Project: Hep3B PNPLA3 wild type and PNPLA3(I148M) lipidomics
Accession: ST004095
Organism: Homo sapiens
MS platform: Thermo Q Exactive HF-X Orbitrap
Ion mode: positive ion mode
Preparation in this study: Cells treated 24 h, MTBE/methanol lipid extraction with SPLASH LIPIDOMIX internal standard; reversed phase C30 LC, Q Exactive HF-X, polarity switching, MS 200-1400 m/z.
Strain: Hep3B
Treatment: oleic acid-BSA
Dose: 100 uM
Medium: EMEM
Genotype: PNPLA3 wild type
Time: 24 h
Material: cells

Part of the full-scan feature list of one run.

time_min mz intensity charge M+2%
10.20 890.576 7.3e5 - -
10.20 201.639 6.6e5 - -
10.20 201.644 6.4e5 - -
10.22 842.589 2.9e6 1 -
10.22 760.486 2.7e6 1 -
10.22 1476.004 2.0e6 1 51
10.22 850.606 1.4e6 1 -
10.22 790.535 1.2e6 - -
10.22 845.529 1.2e6 1 -
10.22 1488.034 8.1e5 - -
10.23 786.530 5.4e6 1 -
10.23 1544.070 4.1e6 1 -
10.23 847.601 2.4e6 1 -
10.23 840.575 2.1e6 1 -
10.23 389.305 1.3e6 - -
10.23 813.307 9.7e5 - -
10.23 676.491 8.0e5 - -
10.23 825.560 7.0e5 - -
10.25 1502.022 3.7e6 1 49
10.25 570.547 3.3e6 1 -
10.25 1520.065 1.9e6 - -
10.25 385.273 1.5e6 1 -
10.25 752.558 1.3e6 - -
10.25 1495.056 1.2e6 1 -
10.25 341.305 1.1e6 - -
10.25 799.913 1.1e6 1 -
10.25 849.563 1.0e6 - -
10.25 1457.041 9.6e5 - -
10.25 824.544 8.8e5 - -
10.26 866.589 3.0e6 1 -
10.26 664.527 2.7e6 - -
10.26 367.321 1.4e6 - -
10.26 772.515 8.0e5 - -
10.28 1570.084 3.0e6 1 -
10.28 721.548 2.1e6 - -
10.28 1516.057 6.5e5 - -
10.29 1546.078 2.2e6 - -
10.29 1494.055 9.5e5 - -
10.29 703.545 7.6e5 - -
10.29 386.341 6.9e5 - -
10.31 601.519 5.0e6 1 -
10.31 878.574 3.6e6 1 20
10.31 771.515 1.3e6 - -
10.31 708.553 1.2e6 - -
10.31 770.739 1.1e6 1 -
10.31 788.517 8.2e5 - -
10.31 369.351 6.2e5 - -
10.32 749.532 8.4e6 1 12
10.32 786.501 6.6e6 1 -
10.32 1513.046 2.7e6 1 52
10.32 861.547 1.4e6 1 -
10.32 1521.071 1.4e6 1 -
10.32 1551.023 9.9e5 1 -
10.32 758.381 9.5e5 - -
10.33 665.531 1.4e6 - -
10.33 1482.051 1.3e6 1 56
10.33 802.473 1.1e6 - -
10.33 688.634 1.1e6 - -
10.33 574.446 8.4e5 - -
10.33 384.326 7.7e5 - -
10.33 675.544 6.5e5 - -
10.35 1539.063 5.9e6 1 52
10.35 1547.081 1.2e6 - -
10.35 1651.078 7.9e5 - -
10.38 790.561 1.5e6 1 -
10.38 1677.116 7.8e5 1 -
10.39 667.613 8.3e6 1 12
10.39 492.477 4.4e6 1 -
10.39 885.549 3.8e6 1 -
10.39 510.488 3.5e6 1 -
10.39 726.507 3.3e6 1 -
10.39 822.528 2.9e6 1 -
10.39 707.605 2.9e6 - -
10.39 1050.694 1.6e6 1 -
10.39 532.470 1.4e6 - -
10.39 698.555 6.2e5 - -
10.41 691.575 2.1e6 - -
10.41 1556.099 1.1e6 - -
10.41 727.670 1.0e6 - -
10.41 883.603 7.9e5 - -
10.41 659.514 6.4e5 - -
10.42 702.651 6.8e6 - -
10.42 862.625 4.7e6 1 20
10.42 729.661 4.3e6 1 16
10.42 702.507 1.3e6 - -
10.42 884.608 1.2e6 - -
10.42 743.676 9.0e5 - -
10.42 837.547 6.3e5 - -
10.44 887.564 4.1e6 1 17
10.44 715.510 1.7e6 - -
10.44 708.610 1.4e6 - -
10.44 589.519 1.4e6 - -
10.44 868.607 1.3e6 1 -
10.44 858.600 1.1e6 - -
10.44 820.517 7.9e5 - -
10.44 909.546 6.9e5 - -
10.45 750.566 2.9e6 1 -
10.45 755.557 2.6e6 - -
10.45 1555.093 1.5e6 - -
10.45 1581.111 1.5e6 1 56
10.45 928.592 1.2e6 1 -
10.45 651.535 1.1e6 1 -
10.45 692.579 9.6e5 - -
10.45 1679.130 8.6e5 1 64
10.47 813.498 2.2e6 1 -
10.47 1557.110 2.1e6 1 -
10.47 265.253 2.1e6 - -
10.47 848.601 1.2e6 1 -
10.47 1493.079 1.2e6 - -
10.47 734.568 9.5e5 - -
10.47 339.174 6.4e5 - -
10.48 1567.116 8.3e6 1 62
10.48 603.534 6.9e6 1 -
10.48 1572.069 2.4e6 1 53
10.48 1531.095 2.0e6 1 47
10.48 1519.093 1.6e6 - -
10.48 790.539 1.2e6 - -
10.48 1505.077 1.2e6 1 -
10.48 740.560 9.8e5 - -
10.50 1550.089 3.4e6 1 47
10.50 1517.073 7.1e5 - -
10.50 786.093 6.8e5 - -
10.51 873.550 1.9e6 - -
10.51 690.542 1.6e6 - -
10.51 759.548 1.4e6 - -
10.51 341.124 1.2e6 - -
10.51 337.469 1.0e6 - -
10.51 640.588 9.8e5 - -
10.51 247.242 9.4e5 - -
10.53 786.528 7.9e6 1 15
10.53 890.575 4.6e6 1 -
10.53 613.520 3.9e6 1 -
10.53 1500.098 3.0e6 1 -
10.53 748.511 1.7e6 1 -
10.54 741.527 5.5e6 1 -
10.54 302.788 8.2e5 - -
10.55 707.583 3.8e6 - -
10.55 703.667 3.7e6 - -
10.55 728.566 9.8e5 - -
10.57 703.237 2.4e6 1 -
10.57 703.932 2.0e6 1 -
10.57 1485.136 1.5e6 1 -
10.57 1467.099 1.4e6 - -
10.57 1502.106 1.1e6 - -
10.57 1444.103 9.4e5 - -
10.57 711.090 9.2e5 - -
10.57 700.136 8.6e5 - -
10.58 810.529 7.0e6 1 -
10.58 685.567 4.0e6 1 -
10.58 1433.103 1.3e6 1 88
10.60 1445.127 5.7e6 1 49
10.60 1428.123 3.5e6 1 46
10.60 391.777 1.1e6 - -
10.61 698.150 8.3e6 - -
10.61 709.061 8.1e6 - -
10.61 742.562 6.5e6 1 -
10.61 699.143 3.7e6 - -
10.61 710.077 3.6e6 - -
10.61 703.730 2.1e6 - -
10.61 1459.121 1.6e6 1 -
10.61 1468.102 1.3e6 1 -
10.61 1076.842 1.2e6 2 -
10.61 1074.337 1.0e6 - -
10.63 569.542 3.2e6 - -
10.64 518.493 7.7e6 1 -
10.64 536.504 6.8e6 1 -
10.64 376.395 2.5e6 - -
10.64 836.544 2.0e6 - -
10.64 723.049 2.0e6 - -
10.64 563.504 1.8e6 - -
10.64 684.611 8.0e5 - -
10.66 661.529 3.9e6 1 -
10.67 665.656 6.5e6 1 -
10.67 667.614 5.1e6 - -
10.67 776.582 3.9e6 - -
10.67 778.536 3.6e6 1 -
10.67 702.652 3.4e6 - -
10.67 844.526 3.2e6 1 -
10.67 745.655 2.3e6 - -
10.67 729.661 2.1e6 1 -
10.67 850.606 1.5e6 - -
10.67 558.486 1.5e6 - -
10.67 665.599 1.3e6 - -
10.67 793.542 1.1e6 - -
10.67 690.541 6.6e5 - -
10.69 1612.131 8.0e6 1 65
10.69 799.917 3.0e6 - -
10.69 813.304 2.9e6 - -
10.69 274.274 2.0e6 - -
10.69 908.616 1.9e6 1 -
10.69 365.305 1.8e6 - -
10.69 814.321 1.5e6 - -
10.69 805.556 1.1e6 - -
10.69 1550.121 1.0e6 1 -
10.70 1409.104 4.1e6 1 42
10.70 819.592 1.4e6 - -
10.70 821.589 1.4e6 - -
10.70 201.639 1.2e6 - -
10.70 201.644 9.8e5 - -
10.72 1638.147 3.1e6 1 -
10.73 806.481 4.0e6 1 -
10.73 806.640 3.1e6 - -
10.73 858.599 2.1e6 1 -
10.73 1463.089 9.4e5 - -
10.73 678.508 9.3e5 - -
10.73 723.602 7.9e5 - -
10.75 760.628 6.6e6 1 -
10.75 798.529 4.0e6 1 -
10.76 744.496 5.7e6 - -
10.76 772.576 2.8e6 - -
10.76 818.591 2.7e6 - -
10.76 820.587 2.7e6 - -
10.76 712.545 2.0e6 - -
10.76 1444.177 1.6e6 - -
10.76 801.566 1.1e6 - -
10.76 746.495 8.2e5 - -
10.78 737.640 7.8e6 - -
10.78 706.894 2.0e6 1 -
10.78 709.583 1.4e6 - -
10.78 751.573 1.2e6 - -
10.78 715.510 9.9e5 - -
10.78 208.143 7.0e5 - -
10.79 701.084 5.4e6 - -
10.79 712.054 5.4e6 - -
10.79 722.552 5.2e6 1 -
10.79 706.201 1.8e6 1 -
10.79 839.649 1.4e6 - -
10.81 706.595 5.0e6 - -
10.81 702.075 2.3e6 - -
10.81 713.072 2.2e6 - -
10.81 706.673 1.9e6 - -
10.81 1445.182 1.1e6 - -
10.82 786.503 5.5e6 1 -
10.82 745.498 2.3e6 - -
10.83 1596.101 3.9e6 1 41
10.83 1570.082 2.6e6 1 -
10.83 683.608 1.3e6 - -
10.85 771.513 1.5e6 - -
10.85 706.692 1.3e6 - -
10.85 666.602 1.0e6 - -
10.85 665.600 8.2e5 - -
10.87 520.509 4.6e6 1 -
10.87 704.522 2.5e6 - -
10.87 706.885 1.5e6 - -
10.87 1622.113 1.2e6 - -
10.87 702.540 1.1e6 - -
10.88 682.561 8.2e6 1 -
10.88 1435.121 1.4e6 - -
10.89 570.457 9.5e5 - -
10.91 214.379 3.4e6 - -
10.91 1500.080 1.2e6 - -
10.92 732.916 2.8e6 1 -
10.92 1544.063 1.3e6 1 -
10.94 812.518 4.9e6 - -
10.94 664.492 3.0e6 - -
10.95 733.479 5.0e6 - -
10.95 797.076 1.7e6 - -
10.97 904.590 2.1e6 - -
10.97 1551.108 2.0e6 - -
10.98 627.534 2.7e6 1 -
10.98 813.521 2.0e6 - -
11.00 651.535 8.4e6 1 -
11.00 726.787 7.8e6 - -
11.00 738.388 7.5e6 - -
11.00 1572.099 5.8e6 1 66
11.00 911.566 4.7e6 1 -
11.00 732.410 3.4e6 - -
11.00 302.789 1.7e6 - -
11.00 1546.078 1.1e6 - -
11.01 1548.099 6.2e6 1 57
11.01 678.544 4.1e6 - -
11.01 1643.110 2.2e6 - -
11.03 739.402 3.3e6 - -
11.03 727.780 3.1e6 - -
11.03 1488.093 2.2e6 1 -
11.04 733.634 6.4e6 - -
11.04 804.550 5.0e6 1 -
11.04 732.186 4.0e6 - -
11.04 884.615 2.6e6 1 -
11.04 776.206 2.1e6 - -
11.04 1494.121 2.0e6 - -
11.05 1564.131 5.9e6 1 -
11.05 783.488 2.8e6 - -
11.05 789.012 2.4e6 - -
11.05 818.593 1.8e6 - -
11.05 731.538 1.2e6 - -
11.07 733.617 5.2e6 - -
11.07 214.380 5.0e6 - -
11.07 752.523 4.2e6 1 -
11.07 732.902 3.0e6 - -
11.07 717.588 2.6e6 - -
11.07 770.508 2.2e6 - -
11.07 1513.101 1.8e6 - -
11.08 577.519 8.2e6 1 -
11.08 733.188 1.7e6 - -
11.10 854.576 5.8e6 1 -
11.10 1422.053 4.6e6 1 42
11.10 732.674 3.8e6 - -
11.10 690.473 1.5e6 - -
11.11 1448.067 4.3e6 - -
11.11 1590.147 3.8e6 1 41
11.11 812.597 2.3e6 - -
11.13 830.567 2.5e6 - -
11.13 733.197 1.5e6 - -
11.14 549.487 4.9e6 1 -
11.14 202.143 1.0e6 - -
11.16 1569.089 2.7e6 1 -
11.17 736.511 3.7e6 1 -
11.17 862.558 3.5e6 - -
11.17 1616.160 2.2e6 1 -
11.18 1595.112 5.9e6 1 34
11.18 214.377 4.2e6 - -
11.18 758.465 3.1e6 - -
11.18 1594.106 2.1e6 - -
11.18 1621.122 2.0e6 1 72
11.18 302.792 1.5e6 - -
11.20 758.504 6.6e6 - -
11.20 781.555 5.2e6 - -
11.20 651.535 4.9e6 1 -
11.20 1449.073 3.6e6 1 -
11.20 808.513 2.4e6 - -
11.20 719.533 2.3e6 - -
11.21 1603.079 5.0e6 1 42
11.21 759.654 4.1e6 - -
11.21 842.569 3.8e6 1 -
11.21 1576.057 3.1e6 1 73
11.21 758.182 2.1e6 - -
11.21 1476.091 1.5e6 - -
11.23 1548.100 7.1e6 1 -
11.23 575.503 6.8e6 - -
11.23 858.526 1.1e6 - -
11.24 1456.036 4.2e6 1 49
11.24 506.493 2.3e6 - -
11.24 524.504 1.8e6 - -
11.26 1475.083 4.6e6 - -
11.26 1602.074 2.0e6 - -
11.27 1503.042 1.8e6 - -
11.27 837.610 1.2e6 - -
11.30 1627.079 4.4e6 1 57
11.30 1528.056 3.1e6 1 69
11.30 1574.115 3.0e6 1 -
11.32 758.634 7.7e6 1 -
11.32 551.503 7.2e6 1 -
11.32 788.518 3.6e6 1 -
11.32 1619.112 2.0e6 1 -
11.32 765.536 1.5e6 - -
11.32 860.616 1.3e6 - -
11.33 766.472 4.3e6 - -
11.33 778.537 3.3e6 1 -
11.33 214.380 3.2e6 - -
11.33 802.606 1.4e6 - -
11.33 1649.084 1.3e6 - -
11.34 1645.126 5.8e6 1 47
11.34 1791.147 4.5e6 1 51
11.34 909.546 3.5e6 1 -
11.36 341.305 2.0e6 - -
11.37 760.373 3.9e6 - -
11.37 772.778 3.6e6 - -
11.37 773.793 2.0e6 - -
11.37 758.421 1.6e6 - -
11.37 758.172 1.5e6 - -
11.40 1515.062 5.7e6 - -
11.40 791.544 1.9e6 - -
11.40 1672.146 1.0e6 - -
11.42 1483.057 4.6e6 - -
11.42 1558.088 3.5e6 1 58
11.42 1507.094 2.9e6 1 74
11.42 736.510 9.9e5 - -
11.43 930.606 7.1e6 1 24
11.43 653.550 6.1e6 1 -
11.43 752.500 4.8e6 - -
11.43 764.713 4.4e6 - -
11.43 753.491 2.4e6 - -
11.43 765.728 2.3e6 - -
11.43 313.274 1.8e6 - -
11.45 651.534 4.0e6 1 -
11.45 913.579 2.4e6 - -
11.45 771.514 1.9e6 - -
11.45 758.442 1.5e6 - -
11.45 810.527 1.1e6 - -
11.46 1576.129 2.5e6 1 41
11.46 724.514 1.7e6 - -
11.46 1581.091 1.0e6 - -
11.46 791.580 9.1e5 - -
11.48 1568.164 3.9e6 - -
11.48 791.047 2.9e6 - -
11.48 778.204 2.6e6 - -
11.48 214.380 2.0e6 - -
11.48 1546.097 1.4e6 - -
11.48 739.507 1.2e6 - -
11.49 1474.085 4.0e6 1 45
11.49 1448.066 1.5e6 1 -
11.50 723.510 3.4e6 - -
11.50 1432.038 1.3e6 1 -
11.50 816.551 1.3e6 - -
11.50 538.518 1.2e6 - -
11.50 1593.166 9.1e5 - -
11.50 725.517 8.4e5 - -
11.52 1501.102 4.9e6 - -
11.52 1569.168 4.1e6 - -
